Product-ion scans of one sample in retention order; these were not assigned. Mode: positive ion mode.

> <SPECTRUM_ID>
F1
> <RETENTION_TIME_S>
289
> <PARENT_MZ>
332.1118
M/Z,height
104.016,45
132.986,17
150.006,100
183.110,8
284.125,16

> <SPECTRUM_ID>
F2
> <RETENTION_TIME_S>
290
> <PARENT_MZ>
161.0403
M/Z,height
84.928,5
105.035,5
115.012,7
117.936,4
118.022,5
120.013,6
124.950,5
133.017,8
133.055,9
135.127,3
145.014,4
146.023,22
161.040,100

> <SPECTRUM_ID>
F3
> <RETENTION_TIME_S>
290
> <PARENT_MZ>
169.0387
M/Z,height
95.026,13
99.038,12
105.025,13
111.036,13
113.066,9
122.044,10
125.021,8
136.006,15
141.051,13
145.008,15
148.910,11
148.960,11
150.059,11
169.036,100

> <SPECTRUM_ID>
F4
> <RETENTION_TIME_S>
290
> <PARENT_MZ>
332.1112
M/Z,height
95.051,4
104.016,49
132.985,13
150.006,100
151.009,5
183.113,7
284.125,19

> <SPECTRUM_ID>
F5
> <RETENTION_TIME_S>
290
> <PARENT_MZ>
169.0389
M/Z,height
81.045,8
84.036,8
113.069,8
121.032,7
123.049,7
124.992,7
125.063,6
126.011,11
139.036,5
140.066,5
141.048,7
143.064,9
151.043,6
154.011,7
156.019,6
162.030,8
166.018,11
169.040,100

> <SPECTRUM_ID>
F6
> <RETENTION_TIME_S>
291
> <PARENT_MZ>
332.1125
M/Z,height
104.017,26
120.040,12
132.986,10
150.007,100
151.013,5
166.029,17
183.112,6
284.125,14

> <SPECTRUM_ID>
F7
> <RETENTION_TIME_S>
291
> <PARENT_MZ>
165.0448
M/Z,height
81.014,10
91.023,8
120.040,46
121.023,9
121.036,11
122.043,10
123.042,12
125.027,14
135.044,16
137.975,9
139.039,8
139.955,7
148.024,7
149.005,19
149.054,12
149.996,10
161.014,9
165.044,100

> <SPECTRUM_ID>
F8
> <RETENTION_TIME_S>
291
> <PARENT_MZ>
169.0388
M/Z,height
98.023,9
107.017,7
109.037,12
113.067,6
115.013,14
121.043,5
140.074,10
140.999,7
141.051,7
145.007,18
151.036,8
167.058,8
169.039,100

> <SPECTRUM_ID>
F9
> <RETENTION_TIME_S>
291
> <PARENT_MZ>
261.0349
M/Z,height
82.034,14
86.065,50
107.010,17
115.015,11
119.004,15
136.026,37
144.031,10
155.028,15
156.022,24
157.064,10
166.989,10
203.045,14
229.016,20
233.043,21
241.039,12
250.051,13
257.049,12
261.034,100

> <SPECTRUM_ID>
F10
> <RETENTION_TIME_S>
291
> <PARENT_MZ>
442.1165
M/Z,height
86.066,5
133.015,13
136.027,13
147.028,6
213.014,12
230.036,100
230.074,4
231.037,15
244.045,37
315.069,5
329.066,9

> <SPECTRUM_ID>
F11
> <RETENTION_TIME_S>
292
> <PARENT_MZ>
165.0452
M/Z,height
84.929,12
105.032,4
106.027,4
120.040,14
120.149,7
122.042,13
123.046,16
124.046,5
125.028,4
130.986,4
131.005,6
135.044,6
135.928,4
136.053,9
143.946,7
147.041,11
148.028,6
165.044,100

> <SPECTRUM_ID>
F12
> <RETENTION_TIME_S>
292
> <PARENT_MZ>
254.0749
M/Z,height
81.016,10
84.066,15
86.067,9
127.083,10
166.076,9
167.070,9
195.045,59
195.064,36
214.025,9
216.928,8
217.083,10
227.009,10
232.025,11
232.978,10
233.048,17
236.969,8
247.048,9
254.076,100

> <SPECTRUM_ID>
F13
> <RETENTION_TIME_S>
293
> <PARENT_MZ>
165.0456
M/Z,height
80.032,5
96.031,5
98.026,6
107.011,4
116.911,3
120.039,28
121.043,3
122.032,5
123.003,4
123.050,19
125.033,4
137.060,10
139.084,6
139.995,7
145.024,4
147.042,12
154.004,5
165.047,100

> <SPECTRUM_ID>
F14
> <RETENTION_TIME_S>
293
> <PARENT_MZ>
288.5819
M/Z,height
84.057,30
86.065,51
110.031,85
116.029,100
117.016,15
126.994,13
143.026,16
175.049,15
178.078,31
207.995,14
214.055,22
222.008,13
223.083,26
229.943,17
230.077,15
240.965,13
251.066,78
281.101,16

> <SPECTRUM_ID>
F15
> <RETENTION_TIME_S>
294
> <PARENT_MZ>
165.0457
M/Z,height
84.930,24
103.016,10
120.039,50
121.042,6
122.042,13
124.060,4
125.027,4
132.024,4
133.027,5
134.036,5
135.039,4
138.943,7
139.042,5
143.948,8
146.057,7
147.043,10
149.059,6
165.045,100

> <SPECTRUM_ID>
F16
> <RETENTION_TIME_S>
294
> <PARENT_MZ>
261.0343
M/Z,height
86.067,16
107.012,23
120.041,11
130.019,8
136.029,94
137.027,10
155.035,14
171.060,15
183.948,7
200.843,10
219.036,7
227.029,7
227.066,9
228.003,7
233.043,12
243.872,7
248.999,7
261.036,100

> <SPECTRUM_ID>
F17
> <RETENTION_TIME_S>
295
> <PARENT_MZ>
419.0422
M/Z,height
86.068,6
130.019,3
131.018,2
140.020,2
152.075,2
155.037,2
193.001,2
207.040,2
211.072,3
220.981,3
222.992,2
244.052,2
270.054,2
316.968,2
321.034,6
365.096,2
417.231,2
419.042,100

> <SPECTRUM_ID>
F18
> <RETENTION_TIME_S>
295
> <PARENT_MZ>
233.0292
M/Z,height
84.057,9
87.023,10
104.994,9
110.032,27
115.916,9
117.016,7
121.033,14
129.060,9
147.988,7
173.014,8
177.084,8
188.044,7
192.020,11
206.018,15
207.061,7
209.023,14
217.024,16
233.027,100

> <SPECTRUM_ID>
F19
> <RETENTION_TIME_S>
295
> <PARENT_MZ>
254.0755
M/Z,height
98.027,17
125.026,9
166.012,9
166.074,8
167.063,20
168.061,11
195.047,59
196.049,10
209.089,13
210.091,8
216.005,12
219.128,8
226.047,9
242.012,9
244.082,11
249.862,17
250.035,22
254.072,100

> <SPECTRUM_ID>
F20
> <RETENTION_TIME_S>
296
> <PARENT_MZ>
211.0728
M/Z,height
84.926,1
86.066,13
87.069,1
98.028,4
114.051,2
120.039,1
126.041,1
127.035,1
138.081,1
153.018,1
154.022,2
155.102,1
165.087,1
166.067,1
167.100,1
183.088,5
184.086,1
211.073,100

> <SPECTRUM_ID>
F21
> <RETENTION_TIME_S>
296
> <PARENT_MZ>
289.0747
M/Z,height
84.017,12
84.051,100
86.068,44
110.033,42
116.031,32
129.059,58
136.028,59
144.027,11
164.999,16
181.076,14
183.049,13
183.087,29
251.064,12
256.079,10
271.117,11
279.038,25
281.100,10
282.085,12

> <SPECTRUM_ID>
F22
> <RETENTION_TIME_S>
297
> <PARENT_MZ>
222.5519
M/Z,height
84.015,100
84.048,42
85.019,17
86.066,38
107.009,21
115.045,29
123.081,16
128.063,22
129.057,22
130.005,90
142.068,17
147.058,22
150.050,22
173.069,49
185.108,17
201.054,25
213.007,20
221.019,38

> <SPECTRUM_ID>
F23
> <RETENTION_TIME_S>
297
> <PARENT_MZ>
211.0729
M/Z,height
84.052,1
86.067,12
87.068,2
98.026,7
110.036,2
114.050,1
120.038,1
121.027,1
122.039,1
138.081,3
139.084,2
150.029,1
154.020,5
155.103,1
157.055,2
166.069,1
183.087,5
211.073,100

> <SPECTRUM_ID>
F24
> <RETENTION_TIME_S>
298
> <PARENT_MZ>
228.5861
M/Z,height
84.016,8
84.051,60
86.066,54
105.035,85
116.030,100
129.058,48
130.043,7
156.023,11
157.081,8
181.037,25
183.051,8
183.088,7
197.098,11
200.108,11
211.035,21
211.074,12
212.045,7
227.086,12

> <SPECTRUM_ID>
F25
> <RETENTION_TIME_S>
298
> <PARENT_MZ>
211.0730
M/Z,height
86.066,11
98.025,3
110.037,1
120.040,1
137.023,1
138.089,1
140.003,1
151.037,1
154.019,4
155.023,1
155.101,1
166.038,1
183.086,4
183.109,2
192.984,1
199.021,1
208.968,1
211.074,100

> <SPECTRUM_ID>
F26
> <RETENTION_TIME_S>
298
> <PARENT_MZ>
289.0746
M/Z,height
84.052,100
86.067,41
101.068,18
110.035,52
116.031,56
119.007,17
129.058,64
136.029,91
155.066,23
164.999,21
181.073,15
182.018,42
182.076,15
200.070,17
223.083,16
251.068,25
279.044,29
282.079,18

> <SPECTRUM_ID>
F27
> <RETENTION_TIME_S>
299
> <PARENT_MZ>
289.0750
M/Z,height
84.051,100
86.066,79
110.034,45
116.031,98
129.058,70
129.086,21
130.061,20
136.029,92
171.048,20
178.075,23
181.075,28
182.018,36
183.084,20
223.083,40
251.066,78
264.084,19
279.043,22
282.087,39

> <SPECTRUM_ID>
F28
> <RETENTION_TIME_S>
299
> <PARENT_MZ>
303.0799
M/Z,height
86.068,15
105.033,15
110.033,9
120.971,25
130.024,11
136.961,49
137.961,18
139.026,7
152.952,52
154.967,32
155.966,12
170.957,68
172.958,9
221.028,45
237.014,10
244.051,9
245.026,17
303.081,100

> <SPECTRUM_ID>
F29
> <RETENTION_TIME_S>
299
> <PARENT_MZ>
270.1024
M/Z,height
95.052,11
98.027,9
125.999,7
151.072,8
153.094,7
156.031,11
166.060,8
183.085,24
193.133,10
211.074,45
211.132,17
212.069,8
217.124,14
219.139,7
233.027,9
235.126,19
257.048,7
270.101,100

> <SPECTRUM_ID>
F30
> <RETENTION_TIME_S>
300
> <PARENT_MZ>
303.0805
M/Z,height
86.063,9
120.974,14
136.962,22
138.977,11
152.953,27
153.949,5
154.969,16
170.956,50
185.100,5
199.113,7
203.026,5
221.028,41
222.031,10
237.018,46
238.016,4
261.035,4
301.026,5
303.082,100

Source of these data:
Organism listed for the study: Escherichia coli
MS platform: maXis 4G
Preparation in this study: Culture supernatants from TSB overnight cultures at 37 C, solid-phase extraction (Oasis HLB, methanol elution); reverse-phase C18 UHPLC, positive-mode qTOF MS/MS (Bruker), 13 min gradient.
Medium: tryptic soy broth
Extract: solid-phase extraction, methanol eluate
Material: culture supernatant
Project: AMG Bloom Attack
